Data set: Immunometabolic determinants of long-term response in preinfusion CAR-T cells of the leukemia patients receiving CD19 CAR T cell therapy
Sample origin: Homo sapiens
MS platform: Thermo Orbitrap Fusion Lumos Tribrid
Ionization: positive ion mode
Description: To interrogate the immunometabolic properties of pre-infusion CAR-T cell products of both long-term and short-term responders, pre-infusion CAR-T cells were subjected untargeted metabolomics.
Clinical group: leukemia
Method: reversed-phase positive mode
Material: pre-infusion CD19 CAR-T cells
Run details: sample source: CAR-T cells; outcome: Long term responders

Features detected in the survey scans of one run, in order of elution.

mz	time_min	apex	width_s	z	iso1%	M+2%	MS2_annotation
297.1592	1.02	3.0e6	2	1	11	-
130.0498	1.02	2.7e6	4	-	-	-
762.9587	1.02	1.7e6	3	-	-	-
403.0823	1.03	1.1e7	5	1	14	3
258.1101	1.03	6.9e6	4	1	7	-	C8H21NO6P+
501.0594	1.03	6.7e6	4	1	14	3
506.1716	1.03	2.1e6	3	1	24	-
381.1004	1.04	1.1e8	5	1	14	3	Lactobionic acid, C12H22O12 [M+Na]+
397.0742	1.04	4.5e6	4	1	15	8
359.1185	1.04	3.9e6	4	1	14	-	C12H23O12+
179.0551	1.04	3.4e6	4	1	6	-
376.1450	1.04	3.2e6	4	1	16	-	Lactobionic acid, C12H22O12 [M+NH4]+
739.2115	1.04	2.3e6	2	1	22	-
761.1932	1.04	2.2e6	3	1	26	-
133.0494	1.04	2.1e6	4	-	-	-
123.0552	1.04	1.8e6	6	-	-	-
118.0862	1.05	6.4e6	5	1	6	-
131.1178	1.09	1.7e6	2	-	-	-
132.0767	1.10	2.4e6	3	-	-	-	C4H10N3O2+
116.0705	1.15	1.7e7	3	-	-	-
427.0951	1.15	1.8e6	4	1	15	-
124.0523	1.18	2.4e6	15	-	-	-
134.0270	1.19	3.0e6	2	-	-	-	Thiazolidine-4-carboxylic acid, C4H7NO2S [M+H]+
131.1178	1.20	1.7e6	7	-	-	-
324.0593	1.21	9.8e6	4	1	9	2
346.0412	1.21	3.5e6	4	1	9	-
123.0553	1.21	2.0e6	8	-	-	-	C6H7N2O+
112.0504	1.21	1.9e6	4	-	-	-
365.1056	1.22	1.4e8	4	1	14	3
360.1505	1.22	1.7e7	3	1	12	2
707.2216	1.22	4.2e6	3	1	27	-
127.0389	1.22	3.5e6	3	1	6	-
666.1755	1.22	2.0e6	2	1	22	-
381.0793	1.23	5.9e6	4	1	14	7
485.0645	1.23	2.9e6	5	1	14	-
325.1131	1.23	2.5e6	4	1	15	-
242.1153	1.23	1.7e6	7	-	-	-	C8H21NO5P+
189.0871	1.24	1.7e6	4	-	-	-	C7H13N2O4+
560.0788	1.32	3.3e6	6	1	18	5	C15H24N5O14P2+
124.0523	1.32	2.2e6	4	-	-	-
124.0524	1.41	2.1e6	13	-	-	-
152.0567	1.43	7.9e6	3	1	5	-	guanine, C5H5N5O [M+H]+
325.0433	1.44	1.0e7	4	1	11	2
347.0251	1.44	6.8e6	4	1	9	-
671.0609	1.44	1.8e6	4	1	23	-	C18H26N4NaO18P2+
649.0789	1.44	1.7e6	3	1	20	-	C18H27N4O18P2+
450.1725	1.48	1.8e6	3	1	15	-
126.1364	1.49	3.2e8	4	1	6	1
191.0485	1.49	3.3e6	3	-	-	-	C6H11N2O3S+
148.1184	1.49	2.6e6	3	-	-	-
125.1304	1.50	6.0e6	3	-	-	-
118.0862	1.52	3.0e6	5	-	-	-
348.0705	1.54	1.3e8	4	1	10	2
370.0525	1.54	4.8e6	4	1	10	-	adenosine 5'-monophosphate, C10H14N5O7P [M+Na]+
695.1333	1.54	2.5e6	3	-	-	-
136.0617	1.55	8.8e6	177	1	6	-	C5H6N5+
308.0912	1.56	2.0e7	3	1	10	4
364.0654	1.56	2.0e7	4	1	9	2
192.1595	1.56	1.0e7	3	1	9	-	Triisopropanolamine, C9H21NO3 [M+H]+
349.0544	1.56	6.7e6	3	1	12	-
152.0567	1.56	3.2e6	4	1	5	-
204.1229	1.56	3.0e6	3	1	7	-	C9H18NO4+
711.1282	1.56	2.4e6	3	-	-	-
696.1175	1.56	1.9e6	2	-	-	-
137.0457	1.58	3.9e7	4	1	5	-
159.0277	1.58	3.8e6	5	1	6	-
131.1178	1.59	1.7e6	2	-	-	-
123.0553	1.60	1.0e7	6	1	6	-	C6H7N2O+
124.0523	1.60	2.4e6	4	-	-	-
131.1178	1.62	1.9e6	3	-	-	-
268.2455	1.64	6.5e6	126	1	17	4
141.9586	1.64	2.1e6	85	-	-	-
158.9613	1.65	2.0e6	11	-	-	-
131.1178	1.66	1.8e6	2	-	-	-
124.0523	1.68	2.4e6	3	-	-	-
214.0860	1.72	9.1e6	6	1	8	2
219.0413	1.73	2.4e7	6	1	7	2
446.0230	1.73	1.9e6	5	-	-	-
124.0523	1.78	2.3e6	8	-	-	-
131.1178	1.79	1.9e6	16	-	-	-
364.0655	1.84	3.7e6	7	1	11	-
124.0523	1.87	2.5e6	7	-	-	-
308.0913	1.94	4.3e6	6	1	12	4
137.0457	1.99	1.1e7	6	-	-	-	C5H5N4O+
124.0523	2.00	2.5e6	5	-	-	-
137.0457	2.02	1.5e7	4	1	5	-	C5H5N4O+
124.0523	2.07	2.4e6	5	-	-	-
214.0860	2.09	7.0e6	7	1	8	3
219.0413	2.10	1.6e7	6	1	7	2
131.1178	2.10	1.8e6	3	-	-	-
124.0523	2.22	2.7e6	34	-	-	-
241.1983	2.22	1.7e6	192	-	-	-
131.1178	2.23	1.9e6	6	-	-	-
130.0498	2.25	3.3e6	5	-	-	-
131.1178	2.27	1.9e6	5	-	-	-
131.1178	2.41	2.2e6	6	-	-	-
123.0553	2.45	2.3e6	50	-	-	-	C6H7N2O+
131.1178	2.52	2.1e6	14	-	-	-
355.0700	2.56	2.4e7	179	1	30	-
131.1178	2.66	1.8e6	3	-	-	-
105.0484	2.70	2.4e6	5	1	5	-
283.0577	2.72	2.6e6	9	1	10	-
104.0421	2.72	2.4e6	6	-	-	-
182.0813	2.76	2.0e6	15	1	16	-	C9H12NO3+
124.0523	2.79	2.4e6	17	-	-	-
131.1178	2.84	2.0e6	4	-	-	-
118.0862	2.86	1.9e6	6	-	-	-
131.1178	2.89	1.9e6	4	-	-	-
471.4411	2.94	4.9e6	132	-	-	-
297.0826	2.98	8.3e6	133	1	21	-
299.0619	2.98	5.3e6	133	-	-	-
245.2296	2.98	4.1e6	132	-	-	-
281.0511	2.98	2.7e6	134	-	-	-
224.0634	2.98	2.2e6	132	-	-	-
472.4437	2.98	1.8e6	132	-	-	-
131.1178	2.99	2.1e6	6	-	-	-
131.1178	3.05	1.9e6	2	-	-	-
307.0834	3.06	4.3e6	7	2	25	-
124.0523	3.06	2.4e6	9	-	-	-
132.1018	3.09	2.2e6	8	1	8	-
131.1178	3.13	2.1e6	12	-	-	-
124.0523	3.15	2.4e6	8	-	-	-
123.0553	3.20	2.0e6	5	-	-	-
188.0918	3.24	6.3e7	8	1	8	1	C8H14NO4+
170.0811	3.24	1.0e7	8	1	9	-	C8H12NO3+
210.0737	3.24	7.7e6	7	1	11	-
375.1759	3.24	3.9e6	5	1	21	3
397.1581	3.24	3.8e6	5	1	18	4	C16H26N2NaO8+
152.0707	3.25	1.9e6	8	1	11	-	C8H10NO2+
131.1178	3.30	2.0e6	4	-	-	-
357.0673	3.32	4.2e6	179	-	-	-
123.0553	3.34	2.3e6	5	-	-	-
124.0523	3.34	2.2e6	8	-	-	-
132.1018	3.40	4.1e6	9	-	-	-	C6H14NO2+
124.0523	3.40	2.7e6	3	-	-	-
131.1178	3.40	1.8e6	13	-	-	-
445.1201	3.42	2.2e6	180	1	42	-
123.0553	3.43	2.3e6	3	-	-	-
118.0862	3.46	2.3e6	40	-	-	-
371.1014	3.55	7.1e7	179	-	-	-
373.0985	3.55	1.3e7	178	-	-	-
124.0523	3.55	2.5e6	12	-	-	-
123.0553	3.55	2.2e6	10	-	-	-
131.1178	3.57	1.8e6	2	-	-	-
223.0637	3.61	1.7e7	133	-	-	-
307.0834	3.61	4.2e6	7	2	21	-
118.0862	3.75	2.2e6	16	-	-	-
225.0430	3.78	2.4e6	133	-	-	-
123.0553	3.78	2.1e6	9	-	-	-
372.1018	3.80	2.5e7	178	-	-	-
374.0988	3.81	3.2e6	178	-	-	-
131.1178	3.88	1.8e6	7	-	-	-
268.1041	3.92	4.7e6	3	1	10	-
152.0567	3.93	6.7e6	3	1	5	-
284.0990	3.93	4.6e6	3	1	11	-	C10H14N5O5+
137.0457	3.94	5.9e7	2	1	6	-	C5H5N4O+
167.1630	3.94	4.3e7	2	1	8	-
269.0881	3.94	7.9e6	2	1	11	-
291.0701	3.94	6.8e6	2	1	10	-
559.1507	3.94	6.0e6	2	1	25	-	C20H24N8NaO10+
537.1688	3.94	4.2e6	2	1	24	-	C20H25N8O10+
158.9613	3.94	2.2e6	16	-	-	-
194.1176	3.94	1.8e6	3	-	-	-
141.9586	3.94	1.8e6	77	-	-	-
380.1122	3.95	5.3e6	2	1	15	-
159.1127	3.98	2.1e6	197	1	9	-
123.0553	3.99	2.5e6	11	-	-	-
131.1178	4.00	2.2e6	17	-	-	-	C6H15N2O+
124.0523	4.06	2.9e6	26	-	-	-
122.0964	4.08	7.2e7	5	1	0	-	C8H12N+
123.0996	4.08	6.8e6	5	1	4	-
119.0683	4.17	4.7e6	2	-	-	-
108.0523	4.18	3.7e6	2	-	-	-
167.0900	4.19	8.9e8	3	1	9	-
121.0840	4.19	5.6e8	4	1	8	-
104.0575	4.19	3.3e7	3	1	8	-
166.0868	4.19	1.4e7	3	-	-	-	C9H12NO2+
132.0524	4.19	1.3e7	3	1	8	-
150.0630	4.19	1.0e7	3	1	8	-
119.0685	4.19	9.1e6	2	1	7	7
120.0809	4.19	8.2e6	2	-	-	-
118.0651	4.19	5.1e6	4	-	-	-
189.0716	4.19	3.1e6	3	1	11	-
168.0861	4.19	3.1e6	3	-	-	-
122.0809	4.19	2.1e6	4	-	-	-
371.1191	4.19	1.8e6	3	-	-	-
120.0764	4.19	1.7e6	4	-	-	-
124.0523	4.23	2.2e6	17	1	7	-
195.1227	4.26	1.8e6	4	1	11	-
191.1631	4.28	6.3e6	3	1	9	-
830.5884	4.32	2.4e6	3	3	141	-
712.3633	4.33	4.9e6	3	-	-	-
712.2202	4.33	4.7e6	3	-	-	-
830.7555	4.33	3.5e6	4	1	7	-
712.0771	4.33	3.5e6	3	1	7	-
712.5065	4.33	3.1e6	3	-	-	-
831.0896	4.33	2.5e6	3	-	-	-
712.6497	4.33	2.1e6	4	-	-	-
623.4438	4.33	1.8e6	3	-	-	-
623.3185	4.33	1.7e6	3	-	-	-
136.0617	4.35	3.9e6	14	-	-	-	C5H6N5+
208.1895	4.35	1.8e6	3	1	11	-
122.0964	4.40	2.9e6	23	-	-	-	C8H12N+
710.0785	4.44	5.1e7	3	1	1	2
709.7930	4.44	4.3e7	3	1	7	-
828.0901	4.44	3.5e7	3	1	6	-
621.3195	4.44	2.8e7	3	-	-	-
828.4238	4.44	2.6e7	3	1	2	-
621.4446	4.44	2.5e7	3	-	-	-
621.1943	4.44	1.9e7	3	2	62	-
621.5697	4.44	1.8e7	3	-	-	-
709.6499	4.44	1.5e7	3	1	42	2
993.5055	4.44	1.3e7	3	1	12	-
993.7060	4.44	1.2e7	3	1	5	-
993.3053	4.44	9.7e6	3	1	28	-
993.9069	4.44	8.6e6	3	-	-	-
1241.3789	4.44	7.2e6	3	2	123	-
621.0691	4.44	6.5e6	3	1	19	7
621.8200	4.44	6.0e6	3	-	-	-
994.1069	4.44	5.2e6	3	-	-	-
621.9456	4.44	3.0e6	3	-	-	-
709.9358	4.44	5.5e7	3	1	2	1
710.2212	4.44	4.0e7	3	1	1	-
827.9230	4.44	2.7e7	3	3	130	-
710.3642	4.44	2.3e7	3	-	-	-
710.5075	4.44	1.3e7	3	-	-	-
827.7560	4.44	1.2e7	3	1	66	-
1241.6298	4.44	9.2e6	3	2	76	-
993.1048	4.44	3.5e6	3	-	-	-
1241.1281	4.44	2.6e6	3	-	-	-
626.4470	4.44	2.5e6	3	-	-	-
715.7953	4.45	4.1e6	3	1	10	6
715.9384	4.45	3.9e6	3	-	-	-
715.6520	4.45	3.5e6	3	1	11	-
716.0814	4.45	3.1e6	3	-	-	-
626.5723	4.45	2.5e6	3	-	-	-
834.7595	4.45	1.8e6	4	3	161	-
329.1216	4.49	1.8e6	4	-	-	-
706.0837	4.50	1.6e7	3	1	2	-
706.2269	4.50	1.5e7	3	-	-	-
706.3700	4.50	1.1e7	3	-	-	-
705.9407	4.50	1.1e7	3	1	6	-
617.9489	4.50	1.1e7	3	-	-	-
618.0743	4.50	9.6e6	3	-	-	-
823.5962	4.50	9.5e6	3	1	3	-
617.8237	4.50	8.0e6	3	2	54	-
823.4292	4.50	7.5e6	3	3	112	-
618.1995	4.50	7.1e6	3	-	-	-
823.9303	4.50	7.0e6	3	-	-	-
706.5130	4.50	6.6e6	3	-	-	-
705.7972	4.50	5.4e6	3	1	33	-
988.3136	4.50	4.6e6	3	1	7	-
988.1130	4.50	4.2e6	3	1	9	-
343.1104	4.50	3.9e6	4	-	-	-
617.6983	4.50	3.4e6	3	1	17	-
988.5139	4.50	3.3e6	3	-	-	-
987.9128	4.50	3.3e6	3	1	34	-
1234.8890	4.50	3.0e6	3	1	21	-
706.6561	4.50	3.0e6	3	-	-	-
823.2621	4.50	2.6e6	3	1	81	-
1234.6384	4.50	2.5e6	3	2	105	-
618.4499	4.50	2.5e6	3	-	-	-
988.7145	4.50	2.4e6	3	-	-	-
358.0751	4.50	2.3e6	4	-	-	-
1235.3899	4.50	2.0e6	3	-	-	-
349.1276	4.50	1.7e6	4	-	-	-
188.0707	4.51	5.3e6	3	1	10	-
205.0971	4.51	3.0e6	3	1	11	-	Tryptophan, C11H12N2O2 [M+H]+
197.0492	4.51	1.7e6	4	-	-	-
208.1161	4.58	4.9e7	4	1	11	-
121.0841	4.58	1.8e6	6	1	8	-
136.0617	4.67	3.8e6	59	-	-	-	Adenine, C5H5N5 [M+H]+
124.0523	4.76	2.1e6	175	-	-	-
130.1590	4.78	6.0e6	5	1	9	-
114.0913	4.81	3.8e6	3	1	7	-	C6H12NO+
232.1163	4.92	9.1e6	3	1	13	1
138.0912	4.95	1.7e6	6	-	-	-
122.0964	5.04	1.8e6	20	-	-	-
218.2115	5.21	3.9e6	3	1	14	-	C12H28NO2+
779.7015	5.24	2.8e6	4	-	-	-
779.6104	5.24	2.6e6	4	-	-	-
714.6436	5.24	2.5e6	4	-	-	-
779.4283	5.24	2.4e6	4	-	-	-
857.3701	5.24	2.3e6	4	-	-	-
714.5598	5.24	2.0e6	3	3	95	-
857.4704	5.24	1.9e6	4	-	-	-
952.5212	5.24	1.8e6	4	-	-	-
857.2700	5.24	1.7e6	4	2	52	-
714.7268	5.25	2.5e6	4	-	-	-
779.5194	5.25	2.5e6	4	-	-	-
857.5708	5.25	1.7e6	4	-	-	-
136.0617	5.44	3.3e6	15	-	-	-
247.1078	5.67	2.9e6	3	1	14	-	N-Acetyltryptophan, C13H14N2O3 [M+H]+
136.0617	5.68	3.3e6	3	-	-	-
136.0617	5.73	3.2e6	5	-	-	-
163.1328	5.99	2.1e6	3	1	9	-
186.2217	6.03	2.1e7	3	1	12	1	Tributylamine, C12H27N [M+H]+
136.0614	6.10	2.9e6	10	-	-	-
403.4226	6.10	4.9e6	3	1	29	3
202.2148	6.11	1.5e8	3	1	7	-
142.1578	6.11	4.1e6	3	1	7	-	C9H20N+
136.0616	6.23	3.1e6	21	-	-	-
136.0617	6.50	2.9e6	3	-	-	-
136.0617	6.57	2.8e6	9	-	-	-
246.2429	6.61	2.2e6	3	1	15	-	C14H32NO2+
269.1568	6.63	2.4e6	34	1	14	-	C15H25O2S+
226.1803	6.87	2.3e6	3	1	15	-
396.3108	6.92	1.7e6	3	1	26	-	C23H42NO4+
139.0753	6.97	2.3e6	7	1	8	-
274.2741	7.19	9.7e6	3	1	18	1	C16H36NO2+
230.2480	7.22	3.2e6	3	1	16	-
290.2691	7.23	1.7e6	3	1	19	-	C16H36NO3+
443.2330	7.28	4.1e6	3	1	32	5	C28H31N2O3+
228.1960	7.41	1.7e6	5	1	13	-	C13H26NO2+
257.1931	7.48	5.6e6	29	-	-	-
295.1702	7.48	2.7e6	37	1	15	-
239.1827	7.48	2.3e6	28	1	15	-
281.1932	7.55	2.3e6	39	1	17	-	C17H29OS+
158.1539	7.57	3.5e6	3	1	11	-	C9H20NO+
387.1805	7.68	1.1e7	3	1	24	4
404.2069	7.68	3.2e6	3	1	26	4	C22H30NO6+
409.1624	7.68	1.9e6	3	1	22	4
269.1932	7.69	2.9e6	31	-	-	-	C16H29OS+
255.1776	7.73	1.3e7	38	1	14	1	C15H27OS+
376.2596	7.86	9.2e7	3	1	23	3	C21H34N3O3+
393.2862	7.86	2.6e7	3	1	23	2
449.3487	7.86	1.1e7	2	1	25	4
415.2117	7.86	3.7e6	2	1	26	-
398.2414	7.86	2.8e6	2	1	20	-
140.0817	7.95	1.9e6	6	-	-	-	C6H10N3O+
124.0869	7.96	2.7e7	3	1	7	-	C6H10N3+
113.9636	7.96	2.1e6	12	1	3	-
136.0617	8.05	3.3e6	100	-	-	-	Adenine, C5H5N5 [M+H]+
415.2117	8.07	5.9e7	4	1	27	4
432.2382	8.07	1.7e7	4	1	25	4
437.1936	8.07	9.4e6	3	1	24	4
387.1933	8.07	8.7e6	3	1	20	3
460.2696	8.07	7.2e6	3	1	30	4	C26H38NO6+
119.0855	8.07	4.9e6	4	1	10	-
473.2649	8.07	3.0e6	4	1	24	-
488.3009	8.07	2.4e6	4	1	30	-	C28H42NO6+
281.1384	8.07	2.1e6	4	1	14	-	C15H21O5+
453.1677	8.07	1.7e6	3	1	23	6
338.3419	8.13	4.0e6	31	1	24	3	FA 22:1 amide, C22H43NO [M+H]+
415.2118	8.30	1.6e7	6	1	26	4
437.1937	8.30	5.5e6	6	1	25	4
432.2594	8.30	2.0e6	2	1	22	-	C21H38NO8+
124.0869	8.32	7.4e6	4	1	6	-
113.9636	8.36	1.7e6	6	-	-	-
136.0617	8.45	2.5e6	29	-	-	-
113.9636	8.45	2.1e6	5	-	-	-
111.0916	8.68	1.8e6	2	-	-	-	C6H11N2+
139.9878	8.68	1.7e6	4	-	-	-
116.0525	8.76	2.1e6	36	-	-	-
458.4207	8.77	1.7e6	5	1	29	7	C27H56NO4+
136.0617	8.88	2.1e6	4	-	-	-
241.1983	8.89	2.9e7	37	1	13	3
111.0916	8.96	2.1e6	5	-	-	-	C6H11N2+
399.2508	9.02	2.7e7	3	1	20	3	Tri(butoxyethyl)phosphate, C18H39O7P [M+H]+
355.2845	9.03	1.9e6	3	1	18	-
136.0617	9.04	2.3e6	9	-	-	-	C5H6N5+
111.0916	9.06	2.2e6	10	-	-	-	C6H11N2+
136.0617	9.09	2.3e6	3	-	-	-	C5H6N5+
136.0616	9.15	2.3e6	3	-	-	-	C5H6N5+
780.5520	9.20	2.0e6	22	1	56	-	C42H80NNaO8P+
111.0916	9.21	1.9e6	7	-	-	-	C6H11N2+
136.0617	9.24	1.8e6	4	-	-	-	C5H6N5+
758.5698	9.27	3.5e7	23	1	48	-	C42H81NO8P+
760.5843	9.27	3.4e7	22	1	45	13	C42H82NO8P [M+H]+
788.6157	9.27	1.4e7	22	1	48	12	C44H87NO8P+
786.6001	9.27	1.1e7	16	1	44	-	C44H85NO8P+
784.5845	9.27	9.9e6	22	1	47	-
782.5688	9.27	8.5e6	23	1	50	-
734.5698	9.27	8.3e6	22	1	44	11
808.5846	9.27	7.4e6	22	1	54	-
815.6997	9.27	3.7e6	22	1	49	12	C47H95N2O6P [M+H]+
703.5752	9.27	3.4e6	23	1	41	14
746.6066	9.27	2.6e6	22	1	48	11
814.6319	9.27	2.5e6	12	1	47	15	C46H88NO8P [M+H]+
806.5687	9.27	2.3e6	23	1	48	-
834.5999	9.27	2.2e6	17	1	47	21	C48H85NO8P+
813.6841	9.27	1.9e6	22	1	43	-	C47H93N2O6P [M+H]+
355.2844	9.27	2.3e6	3	1	26	-
395.2770	9.27	2.0e6	3	1	21	-
111.0916	9.34	3.7e6	3	-	-	-	C6H11N2+
136.0617	9.34	2.2e6	4	-	-	-	C5H6N5+
122.0713	9.34	2.1e6	9	-	-	-	C6H8N3+
110.0712	9.34	2.1e6	12	-	-	-	C5H8N3+
128.1181	9.34	2.1e6	4	-	-	-
112.0868	9.34	1.9e6	5	-	-	-
140.0817	9.37	3.4e6	9	-	-	-	C6H10N3O+
136.0617	9.40	2.1e6	4	-	-	-	C5H6N5+
268.2456	9.41	8.7e6	35	-	-	-
111.0916	9.44	3.0e6	6	-	-	-	C6H11N2+
110.0711	9.44	2.3e6	3	-	-	-	C5H8N3+
136.0868	9.44	1.9e6	6	-	-	-
128.1181	9.44	1.7e6	3	-	-	-
113.0708	9.47	1.9e6	4	-	-	-
228.2323	9.52	7.7e6	3	1	14	-	C14H30NO+
111.0916	9.52	2.4e6	4	-	-	-	C6H11N2+
